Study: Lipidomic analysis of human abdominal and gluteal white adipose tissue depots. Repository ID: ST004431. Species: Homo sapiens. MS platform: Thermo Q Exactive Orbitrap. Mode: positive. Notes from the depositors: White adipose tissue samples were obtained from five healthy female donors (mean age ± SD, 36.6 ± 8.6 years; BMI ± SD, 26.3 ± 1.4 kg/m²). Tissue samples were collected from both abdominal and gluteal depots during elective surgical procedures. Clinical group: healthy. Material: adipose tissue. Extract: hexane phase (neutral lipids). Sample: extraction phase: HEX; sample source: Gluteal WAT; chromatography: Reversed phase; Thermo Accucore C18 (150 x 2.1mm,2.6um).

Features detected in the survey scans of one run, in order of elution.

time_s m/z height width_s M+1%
502 576.4671 4.2e5 19 41
502 428.3655 3.1e5 13 -
502 427.3583 2.2e5 16 -
502 257.1001 6.3e4 32 -
502 873.7765 5.9e4 21 -
505 933.7771 1.1e6 13 63
505 569.3865 3.1e5 19 38
505 564.4307 3.0e5 19 30
505 592.4619 9.5e4 13 -
505 585.3602 8.2e4 11 -
505 879.7451 7.5e4 21 -
505 836.7352 6.5e4 38 -
505 472.3643 6.4e4 128 -
508 414.8686 9.2e4 259 -
508 470.3518 5.3e4 19 -
511 363.2288 5.5e4 24 -
511 499.0804 5.2e4 19 -
513 395.3318 2.9e5 11 -
513 948.7885 1.4e5 13 -
513 302.2332 5.5e4 19 -
516 494.5672 1.6e5 27 -
519 1199.7765 3.5e5 11 -
519 698.5002 9.6e4 11 -
519 271.1902 6.1e4 27 -
519 374.0638 6.0e4 67 -
519 258.2071 5.9e4 61 -
519 638.4740 5.8e4 19 -
521 369.2644 6.1e4 16 -
524 409.3113 2.0e5 11 -
527 422.3428 3.0e5 11 -
527 417.3468 6.4e4 94 -
529 511.3781 8.8e4 24 -
529 746.5665 6.3e4 27 -
529 272.2226 5.8e4 24 -
532 609.3268 1.2e5 11 -
532 409.2725 6.2e4 75 -
532 452.2350 5.6e4 30 -
532 594.4465 5.6e4 67 -
535 438.3481 7.2e5 11 28
535 416.3645 4.4e5 11 -
537 469.3667 3.5e5 14 -
537 431.3802 9.3e4 14 -
540 454.8665 6.6e4 107 -
540 327.2173 5.8e4 48 -
540 424.2036 5.5e4 22 -
540 905.7647 5.2e4 13 -
543 924.2719 7.8e5 11 90
543 351.1000 1.8e5 211 -
543 514.8780 5.9e4 32 -
543 385.2350 5.8e4 19 -
543 386.8786 5.6e4 16 -
543 862.7860 5.4e4 22 -
545 607.3926 3.2e5 11 -
545 652.4505 2.7e5 11 -
545 624.4194 2.1e5 11 -
545 623.4542 7.2e4 86 -
545 385.1547 6.6e4 48 -
545 907.7789 6.4e4 29 -
545 443.8333 6.2e4 27 -
545 836.7352 6.1e4 19 -
545 765.6454 5.1e4 32 -
548 916.7980 5.8e4 32 -
551 586.4395 3.1e5 11 -
551 919.8164 6.8e4 21 -
551 881.7600 6.4e4 43 -
553 640.5887 2.8e5 21 39
553 371.3277 6.6e4 40 -
556 315.2729 5.8e4 48 -
559 647.4237 7.3e5 11 41
559 569.3826 6.0e5 13 37
559 738.5235 5.0e5 11 -
559 710.4922 3.7e5 8 -
559 558.4741 2.6e5 21 34
559 383.3163 2.5e5 19 -
559 592.4586 2.1e5 11 -
559 356.2889 1.7e5 27 -
559 319.2849 7.6e4 251 -
559 601.4420 7.3e4 96 -
561 547.4008 8.0e5 13 40
561 302.1450 1.3e5 195 -
561 838.7491 6.7e4 27 -
561 342.8694 6.0e4 51 -
564 554.4794 2.1e5 13 -
564 559.4351 1.8e5 13 -
567 536.1669 1.1e6 19 46
567 485.3615 2.3e5 19 -
567 513.4199 6.9e4 69 -
569 468.3376 1.4e6 13 25
569 493.3903 3.3e5 13 -
569 314.1474 1.2e5 337 -
569 503.4131 8.7e4 72 -
569 520.3339 6.5e4 29 -
572 607.3924 7.9e5 11 -
572 624.4192 4.5e5 11 -
572 674.4125 8.4e4 134 -
572 754.6555 6.6e4 45 -
572 363.2288 6.2e4 48 -
572 585.5299 6.0e4 72 -
575 652.4504 5.0e5 11 -
575 629.3743 3.3e5 11 -
575 489.4281 7.5e4 13 -
575 317.1156 7.4e4 155 -
575 795.7275 6.6e4 102 -
575 302.2332 5.9e4 88 -
577 373.9006 5.9e4 19 -
580 460.3352 2.8e5 11 -
580 624.5214 1.3e5 13 -
580 652.5529 1.1e5 305 -
580 462.3444 8.9e4 35 -
580 507.1392 7.3e4 190 -
580 598.5067 6.9e4 83 -
580 505.8924 6.9e4 48 -
580 450.3587 6.5e4 27 -
580 457.2730 6.1e4 16 -
583 623.4538 7.0e4 29 -
583 638.4724 6.9e4 21 -
583 557.4135 6.3e4 21 -
585 562.4843 9.4e4 29 -
585 259.1911 7.2e4 61 -
585 453.8627 6.6e4 40 -
585 494.8310 6.1e4 24 -
588 251.0007 7.5e4 72 -
588 916.7984 6.3e4 13 -
591 539.4088 2.4e5 35 40
591 606.5108 1.7e5 13 -
591 270.2798 1.3e5 169 -
593 443.8334 6.0e4 24 -
596 522.5987 2.7e5 32 44
596 647.4242 1.5e5 16 -
596 580.4953 1.1e5 13 -
596 758.5712 8.7e4 21 -
596 865.7697 7.9e4 126 -
599 906.7770 8.4e4 152 -
599 287.2420 6.3e4 24 -
599 686.4974 5.9e4 22 -
601 999.2923 5.4e5 11 86
601 998.2914 5.3e5 11 -
601 519.4398 1.8e5 43 34
601 328.0821 1.1e5 352 -
601 651.8681 8.0e4 136 -
604 436.8718 1.2e5 283 -
604 275.2012 6.1e4 16 -
604 888.7658 6.1e4 27 -
604 561.1108 5.7e4 30 -
604 256.9626 5.5e4 30 -
604 754.6216 5.5e4 29 -
607 385.1550 7.3e4 43 -
609 335.1260 5.0e5 243 23
609 746.5655 6.0e4 56 -
609 514.8782 5.9e4 24 -
609 479.2632 5.5e4 16 -
612 490.8707 6.2e4 56 -
615 509.5056 5.5e5 16 31
615 531.4873 2.5e5 11 -
615 417.3469 6.7e4 16 -
615 495.8350 6.3e4 59 -
615 391.1080 6.0e4 30 -
618 521.3193 4.4e5 11 -
618 447.3841 2.3e5 129 -
618 554.4282 1.5e5 29 -
618 558.5104 5.7e4 13 -
620 518.4580 9.9e5 16 35
620 439.1514 1.2e5 358 -
620 879.8194 1.2e5 721 -
620 736.6101 1.1e5 61 -
620 497.4577 9.9e4 32 -
620 370.1292 8.2e4 264 -
620 514.4848 7.6e4 30 -
623 369.3523 1.3e6 13 28
623 473.3999 8.6e5 16 31
623 357.1477 7.2e5 38 19
623 371.1634 5.8e5 29 20
623 531.4421 5.7e5 19 39
623 672.5438 3.4e5 16 38
623 343.1320 3.0e5 450 -
623 385.1789 2.8e5 27 -
623 580.4951 2.5e5 11 -
623 585.4509 1.9e5 13 -
623 544.4234 1.3e5 96 -
623 686.5578 1.2e5 13 -
623 415.1065 1.1e5 360 -
623 442.1259 1.1e5 464 -
623 668.5476 1.0e5 123 -
623 477.0977 8.4e4 144 -
623 495.3827 7.8e4 11 -
623 342.3738 7.5e4 184 -
623 478.8450 7.5e4 174 -
623 659.2889 7.4e4 11 -
623 429.1231 7.4e4 43 -
623 257.1001 7.3e4 110 -
623 337.2743 7.2e4 163 -
626 780.6359 4.1e5 21 51
626 662.5019 2.5e5 11 -
626 632.5279 2.3e5 11 -
626 642.5323 1.7e5 153 55
626 546.4886 1.6e5 11 -
626 528.4994 1.5e5 40 -
626 511.4735 1.3e5 48 -
626 511.3563 1.2e5 13 -
626 881.7598 9.9e4 53 -
626 696.5788 8.8e4 315 -
626 429.2615 7.8e4 51 -
626 272.2226 6.5e4 61 -
628 903.8219 3.0e5 844 78
628 576.4990 2.6e5 19 -
628 901.8065 1.5e5 75 -
628 290.8671 1.4e5 681 -
628 862.7871 7.6e4 43 -
628 337.2359 6.4e4 53 -
631 774.2536 1.4e6 11 65
631 577.4446 7.5e5 11 35
631 561.4504 6.5e5 11 -
631 556.4947 5.1e5 21 38
631 878.8136 3.3e5 855 -
631 754.6198 1.9e5 32 -
631 891.7853 1.1e5 368 -
631 573.8509 1.1e5 267 -
631 493.1233 1.0e5 286 -
631 411.1199 9.6e4 94 -
634 563.4671 2.6e5 16 -
634 872.7726 1.5e5 155 -
634 304.1550 1.2e5 526 -
634 866.7795 1.2e5 249 -
636 745.4923 8.5e5 16 51
636 706.4949 6.8e5 13 49
636 743.3922 5.1e5 8 -
636 686.4996 2.4e5 24 -
636 792.6058 2.4e5 13 -
636 668.6199 2.3e5 16 -
636 670.4107 2.2e5 16 -
636 383.3162 1.8e5 13 -
636 603.5355 1.1e5 142 -
636 299.2223 1.0e5 465 -
636 474.3438 1.0e5 417 -
636 281.2118 8.7e4 427 -
639 722.5309 1.3e6 16 -
639 752.5383 1.2e6 19 59
639 731.4921 1.1e6 13 49
639 721.5079 8.6e5 16 -
639 770.4163 4.3e5 13 68
639 821.4099 4.2e5 13 73
639 780.5340 3.6e5 16 43
639 648.4290 3.6e5 11 -
639 805.3872 2.5e5 11 -
639 527.9062 1.4e5 91 -
639 456.1413 1.4e5 43 -
639 283.2272 1.2e5 412 -
639 295.2117 1.2e5 19 -
639 377.3271 1.1e5 417 -
639 363.3112 1.0e5 19 -
641 835.5249 4.7e5 19 55
641 722.5021 3.5e5 24 -
641 1045.6506 2.6e5 16 80
641 750.5239 2.2e5 16 -
641 847.7605 1.8e5 548 -
641 425.3660 1.4e5 54 -
641 796.7392 1.2e5 500 -
641 585.5294 1.0e5 59 -
644 564.4994 7.7e5 11 35
644 547.4732 5.8e5 11 44
644 1075.7133 3.7e5 21 80
644 751.5546 1.4e5 19 -
644 571.4613 1.1e5 388 -
644 333.3005 1.1e5 275 -
647 483.3426 1.2e5 281 -
650 582.5103 9.9e5 24 39
650 613.4815 8.2e5 16 54
650 587.4659 6.7e5 14 35
650 553.4152 2.9e5 444 -
650 629.4565 2.1e5 14 -
650 533.4554 1.7e5 16 -
650 337.2741 1.3e5 35 -
650 461.8301 1.1e5 107 -
650 656.5489 1.0e5 83 -
650 432.2815 1.0e5 259 -
650 546.4018 9.4e4 161 -
650 514.3770 9.2e4 163 -
650 817.5737 8.5e4 94 -
650 284.8704 8.1e4 65 -
650 518.3706 7.0e4 22 -
652 358.8547 1.1e5 481 -
652 518.4579 8.6e4 16 -
652 342.2280 8.1e4 54 -
652 476.3087 8.0e4 32 -
652 315.2728 7.5e4 38 -
652 453.8627 6.9e4 64 -
655 368.8834 1.6e5 676 -
658 550.2189 4.8e5 14 42
658 439.3159 1.6e5 342 -
658 550.4181 1.0e5 177 -
661 1072.3098 4.1e5 11 99
661 598.5060 2.9e5 16 40
661 603.4610 1.5e5 14 -
661 421.3365 1.1e5 275 -
661 458.3491 7.1e4 30 -
663 639.4975 7.8e5 19 36
663 408.2314 9.0e4 118 -
663 535.4017 7.7e4 43 -
666 546.4560 4.1e5 13 -
666 540.3950 2.0e5 13 -
666 255.1960 7.5e4 86 -
666 860.5972 7.4e4 155 -
666 269.1754 6.9e4 21 -
669 537.3622 1.3e5 13 -
669 372.1367 1.1e5 310 -
669 760.5849 8.9e4 16 -
669 454.8666 7.4e4 67 -
671 538.5207 5.6e5 13 35
671 560.5027 4.1e5 13 -
671 581.5633 8.5e4 11 -
671 472.3647 7.2e4 35 -
671 765.6449 6.6e4 40 -
674 376.2704 7.2e4 120 -
674 378.9013 6.4e4 35 -
677 613.4821 3.2e5 13 -
677 624.5215 2.0e5 19 -
677 629.4779 9.9e4 16 -
677 734.5703 8.4e4 19 -
677 344.2437 7.6e4 129 -
677 682.5631 7.2e4 32 -
677 325.2014 7.2e4 70 -
679 575.4666 8.9e4 21 -
682 711.5982 6.7e4 29 -
685 550.6301 1.1e5 43 -
687 430.3774 8.3e4 43 -
690 686.5579 1.7e5 27 -
690 375.8449 6.4e4 54 -
690 302.2333 6.3e4 13 -
690 287.2419 5.8e4 22 -
690 258.2071 5.4e4 16 -
693 658.5424 5.4e5 13 -
693 663.4964 3.2e5 11 -
693 736.6102 1.2e5 179 57
693 417.3465 9.2e4 171 -
693 561.1112 6.4e4 24 -
693 284.9108 6.3e4 51 -
693 623.4545 6.0e4 27 -
693 494.8314 5.7e4 27 -
695 586.5058 1.6e5 16 -
695 442.1259 9.0e4 294 -
695 459.3032 8.6e4 83 -
695 762.6265 8.4e4 19 -
695 424.2035 7.0e4 54 -
695 491.3765 7.0e4 65 -
695 417.8037 6.0e4 38 -
698 848.2740 8.1e5 11 86
698 682.3647 6.4e4 38 -
698 374.0640 6.2e4 35 -
701 340.3945 8.1e4 118 -
701 579.4282 6.8e4 45 -
701 429.2613 6.7e4 30 -
701 409.2726 5.6e4 24 -
703 615.4569 1.9e5 214 -
703 455.3146 7.0e4 70 -
703 456.1415 6.9e4 88 -
703 275.2011 6.7e4 46 -
703 862.7886 6.0e4 21 -
706 575.4912 4.0e5 13 41
706 568.5788 1.5e5 11 -
706 337.2357 8.7e4 72 -
706 334.8763 7.5e4 64 -
706 391.1081 7.1e4 48 -
706 546.8328 6.9e4 64 -
709 317.8861 9.9e4 158 -
709 788.6418 7.5e4 13 -
709 372.0668 6.5e4 40 -
711 369.2644 6.4e4 24 -
714 675.5172 1.5e5 21 -
714 439.8729 7.3e4 64 -
717 660.5580 5.9e5 19 49
717 634.5419 3.8e5 13 -
717 665.5133 3.4e5 19 50
717 1146.3289 3.2e5 8 -
717 670.5627 2.3e5 64 44
717 639.4976 2.3e5 11 -
717 714.5896 8.5e4 21 -
717 492.8855 7.9e4 153 -
717 709.8262 6.8e4 43 -
717 476.3087 6.2e4 40 -
719 710.4745 8.1e5 11 51
719 631.4715 7.2e5 11 -
719 623.3690 2.6e5 11 -
719 676.5265 1.1e5 13 -
719 439.8170 9.1e4 129 -
719 725.5214 9.0e4 59 -
719 532.8834 7.4e4 67 -
719 400.1823 7.1e4 86 -
722 605.4555 6.8e5 13 36
722 311.2583 3.2e5 16 -
722 433.3325 8.1e4 113 -
722 504.3617 7.6e4 13 -
722 341.2694 7.6e4 27 -
722 704.0106 7.1e4 29 -
725 744.1712 3.6e5 16 64
725 558.5107 3.1e5 16 -
725 549.4887 2.9e5 19 -
725 633.4901 2.5e5 13 -
725 696.5779 1.4e5 51 -
725 537.3578 9.3e4 24 -
725 375.3224 8.7e4 118 -
